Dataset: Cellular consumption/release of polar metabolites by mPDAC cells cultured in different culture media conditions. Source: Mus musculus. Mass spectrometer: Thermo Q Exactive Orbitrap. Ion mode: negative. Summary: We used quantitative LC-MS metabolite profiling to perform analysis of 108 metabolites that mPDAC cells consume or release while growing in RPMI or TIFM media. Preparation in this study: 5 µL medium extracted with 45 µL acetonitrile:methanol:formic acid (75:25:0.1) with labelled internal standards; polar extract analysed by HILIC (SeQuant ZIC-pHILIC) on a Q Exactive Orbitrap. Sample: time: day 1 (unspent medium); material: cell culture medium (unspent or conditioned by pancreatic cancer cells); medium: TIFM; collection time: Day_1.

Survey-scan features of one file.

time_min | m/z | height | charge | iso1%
5.93 | 373.166 | 2.4e4 | - | -
5.93 | 162.031 | 2.4e4 | - | -
5.95 | 336.901 | 1.1e5 | - | -
5.95 | 135.027 | 8.0e4 | - | -
5.95 | 174.964 | 2.2e4 | - | -
5.97 | 262.979 | 2.4e4 | - | -
5.97 | 223.966 | 2.0e4 | - | -
5.99 | 170.998 | 2.1e5 | - | -
5.99 | 137.037 | 2.6e4 | - | -
5.99 | 137.988 | 2.3e4 | - | -
5.99 | 205.073 | 2.2e4 | - | -
5.99 | 240.145 | 2.1e4 | - | -
6.01 | 156.965 | 5.6e4 | - | -
6.01 | 201.115 | 2.5e4 | - | -
6.01 | 368.964 | 2.1e4 | - | -
6.03 | 266.128 | 4.3e4 | - | -
6.03 | 113.000 | 2.7e4 | - | -
6.03 | 149.065 | 2.0e4 | - | -
6.05 | 273.988 | 1.7e5 | - | -
6.05 | 287.992 | 7.9e4 | - | -
6.05 | 166.083 | 7.2e4 | - | -
6.05 | 365.970 | 5.0e4 | - | -
6.05 | 423.964 | 3.8e4 | - | -
6.05 | 257.927 | 2.8e4 | - | -
6.05 | 137.992 | 2.7e4 | - | -
6.05 | 368.980 | 2.7e4 | - | -
6.05 | 668.138 | 2.5e4 | - | -
6.05 | 443.948 | 2.4e4 | - | -
6.07 | 291.998 | 2.2e5 | - | -
6.07 | 366.967 | 1.8e5 | 1 | 25
6.07 | 369.977 | 1.2e5 | 1 | 26
6.07 | 444.944 | 7.3e4 | - | -
6.07 | 291.002 | 7.2e4 | - | -
6.07 | 269.981 | 6.5e4 | - | -
6.07 | 447.954 | 5.5e4 | - | -
6.07 | 351.966 | 4.7e4 | - | -
6.07 | 272.991 | 4.7e4 | - | -
6.07 | 290.986 | 3.1e4 | - | -
6.07 | 464.186 | 2.7e4 | - | -
6.07 | 290.896 | 2.6e4 | - | -
6.09 | 348.956 | 5.6e4 | - | -
6.09 | 226.077 | 5.4e4 | - | -
6.09 | 217.113 | 4.6e4 | - | -
6.09 | 207.079 | 4.5e4 | - | -
6.09 | 88.005 | 3.8e4 | - | -
6.09 | 220.011 | 3.1e4 | - | -
6.09 | 90.031 | 3.1e4 | - | -
6.09 | 199.002 | 3.1e4 | - | -
6.09 | 382.032 | 2.7e4 | - | -
6.09 | 411.493 | 2.4e4 | - | -
6.09 | 74.206 | 2.1e4 | - | -
6.11 | 92.032 | 1.9e5 | - | -
6.11 | 76.971 | 1.4e5 | - | -
6.11 | 248.082 | 7.8e4 | - | -
6.11 | 192.057 | 6.5e4 | - | -
6.11 | 159.495 | 6.0e4 | - | -
6.11 | 228.934 | 3.7e4 | - | -
6.11 | 262.991 | 3.0e4 | - | -
6.11 | 204.069 | 2.8e4 | - | -
6.11 | 140.073 | 2.7e4 | - | -
6.11 | 668.591 | 2.7e4 | - | -
6.11 | 160.951 | 2.3e4 | - | -
6.11 | 135.434 | 2.2e4 | - | -
6.13 | 130.084 | 1.2e5 | - | -
6.13 | 193.000 | 1.0e5 | - | -
6.13 | 130.093 | 1.0e5 | - | -
6.13 | 136.108 | 8.5e4 | - | -
6.13 | 131.085 | 6.1e4 | - | -
6.13 | 227.034 | 5.6e4 | - | -
6.13 | 289.988 | 4.2e4 | - | -
6.13 | 159.433 | 4.2e4 | - | -
6.13 | 305.055 | 3.4e4 | - | -
6.13 | 288.110 | 3.1e4 | - | -
6.13 | 277.934 | 3.1e4 | - | -
6.13 | 85.189 | 2.6e4 | - | -
6.13 | 104.413 | 2.4e4 | - | -
6.13 | 107.594 | 2.3e4 | - | -
6.13 | 113.812 | 2.0e4 | - | -
6.15 | 221.014 | 1.9e5 | - | -
6.15 | 114.025 | 9.3e4 | - | -
6.15 | 214.021 | 8.7e4 | - | -
6.15 | 334.962 | 6.5e4 | - | -
6.15 | 196.010 | 5.3e4 | - | -
6.15 | 159.550 | 4.2e4 | - | -
6.15 | 224.233 | 3.2e4 | - | -
6.15 | 469.731 | 3.1e4 | - | -
6.15 | 206.049 | 3.0e4 | - | -
6.15 | 162.540 | 2.9e4 | - | -
6.15 | 136.086 | 2.5e4 | - | -
6.15 | 82.637 | 2.2e4 | - | -
6.17 | 306.060 | 1.9e5 | - | -
6.17 | 124.003 | 5.2e4 | - | -
6.17 | 90.019 | 5.1e4 | - | -
6.17 | 523.379 | 4.8e4 | - | -
6.17 | 159.553 | 4.2e4 | - | -
6.17 | 92.471 | 3.8e4 | - | -
6.17 | 294.400 | 3.8e4 | - | -
6.17 | 179.058 | 3.6e4 | - | -
6.17 | 506.356 | 3.3e4 | - | -
6.17 | 195.068 | 3.3e4 | - | -
6.17 | 395.757 | 3.1e4 | - | -
6.17 | 128.692 | 2.9e4 | - | -
6.17 | 211.733 | 2.9e4 | - | -
6.17 | 245.160 | 2.8e4 | - | -
6.17 | 144.137 | 2.7e4 | - | -
6.17 | 165.601 | 2.7e4 | - | -
6.17 | 287.176 | 2.7e4 | - | -
6.17 | 115.603 | 2.7e4 | - | -
6.17 | 130.846 | 2.6e4 | - | -
6.17 | 75.478 | 2.6e4 | - | -
6.17 | 79.106 | 2.3e4 | - | -
6.17 | 74.235 | 2.2e4 | - | -
6.19 | 89.029 | 2.3e5 | - | -
6.19 | 89.017 | 2.1e5 | - | -
6.19 | 118.032 | 2.0e5 | - | -
6.19 | 76.971 | 1.5e5 | - | -
6.19 | 136.042 | 1.4e5 | - | -
6.19 | 89.037 | 8.6e4 | - | -
6.19 | 89.013 | 8.5e4 | - | -
6.19 | 300.123 | 5.9e4 | - | -
6.19 | 86.161 | 5.3e4 | - | -
6.19 | 463.909 | 5.1e4 | - | -
6.19 | 188.417 | 5.1e4 | - | -
6.19 | 523.372 | 4.9e4 | - | -
6.19 | 662.395 | 4.8e4 | - | -
6.19 | 350.359 | 4.3e4 | - | -
6.19 | 135.046 | 3.7e4 | - | -
6.19 | 71.014 | 3.6e4 | - | -
6.19 | 206.235 | 3.5e4 | - | -
6.19 | 271.318 | 3.4e4 | - | -
6.19 | 168.752 | 3.4e4 | - | -
6.19 | 221.007 | 3.3e4 | - | -
6.19 | 411.500 | 3.3e4 | - | -
6.19 | 85.206 | 3.2e4 | - | -
6.19 | 167.037 | 3.2e4 | - | -
6.19 | 97.521 | 3.2e4 | - | -
6.19 | 271.323 | 3.2e4 | - | -
6.19 | 205.876 | 3.1e4 | - | -
6.19 | 469.741 | 3.1e4 | - | -
6.19 | 184.704 | 2.9e4 | - | -
6.19 | 162.961 | 2.9e4 | - | -
6.19 | 216.295 | 2.8e4 | - | -
6.19 | 85.184 | 2.7e4 | - | -
6.19 | 149.317 | 2.6e4 | - | -
6.19 | 176.458 | 2.6e4 | - | -
6.19 | 119.313 | 2.5e4 | - | -
6.19 | 74.238 | 2.5e4 | - | -
6.19 | 146.693 | 2.5e4 | - | -
6.19 | 150.204 | 2.4e4 | - | -
6.19 | 197.527 | 2.3e4 | - | -
6.19 | 145.985 | 2.3e4 | - | -
6.19 | 72.391 | 2.0e4 | - | -
6.19 | 74.201 | 2.0e4 | - | -
6.21 | 133.032 | 2.2e5 | - | -
6.21 | 89.022 | 2.1e5 | - | -
6.21 | 423.937 | 1.1e5 | - | -
6.21 | 215.067 | 7.0e4 | - | -
6.21 | 117.035 | 6.1e4 | - | -
6.21 | 132.036 | 6.0e4 | - | -
6.21 | 130.081 | 5.0e4 | - | -
6.21 | 182.068 | 3.6e4 | - | -
6.21 | 138.029 | 3.5e4 | - | -
6.21 | 260.899 | 3.3e4 | - | -
6.21 | 83.431 | 3.2e4 | - | -
6.21 | 210.014 | 3.2e4 | - | -
6.21 | 115.975 | 3.1e4 | - | -
6.21 | 167.024 | 3.0e4 | - | -
6.21 | 206.044 | 2.8e4 | - | -
6.21 | 85.186 | 2.8e4 | - | -
6.21 | 138.430 | 2.8e4 | - | -
6.21 | 85.201 | 2.8e4 | - | -
6.21 | 237.007 | 2.7e4 | - | -
6.21 | 301.902 | 2.7e4 | - | -
6.21 | 360.119 | 2.6e4 | - | -
6.21 | 117.436 | 2.2e4 | - | -
6.21 | 74.218 | 2.2e4 | - | -
6.21 | 74.213 | 2.1e4 | - | -
6.21 | 72.690 | 2.0e4 | - | -
6.23 | 89.033 | 2.1e5 | - | -
6.23 | 211.010 | 1.1e5 | - | -
6.23 | 89.019 | 1.1e5 | - | -
6.23 | 89.031 | 9.6e4 | - | -
6.23 | 89.036 | 8.3e4 | - | -
6.23 | 256.743 | 3.9e4 | - | -
6.23 | 130.101 | 3.7e4 | - | -
6.23 | 232.614 | 2.9e4 | - | -
6.23 | 250.852 | 2.9e4 | - | -
6.23 | 201.059 | 2.6e4 | - | -
6.23 | 85.195 | 2.6e4 | - | -
6.23 | 264.922 | 2.5e4 | - | -
6.23 | 138.032 | 2.1e4 | - | -
6.25 | 94.040 | 2.2e5 | - | -
6.25 | 89.030 | 1.1e5 | - | -
6.25 | 170.041 | 9.4e4 | - | -
6.25 | 159.492 | 7.5e4 | - | -
6.25 | 384.520 | 3.0e4 | - | -
6.25 | 184.706 | 2.4e4 | - | -
6.25 | 85.251 | 2.4e4 | - | -
6.25 | 155.718 | 2.3e4 | - | -
6.25 | 340.976 | 2.2e4 | - | -
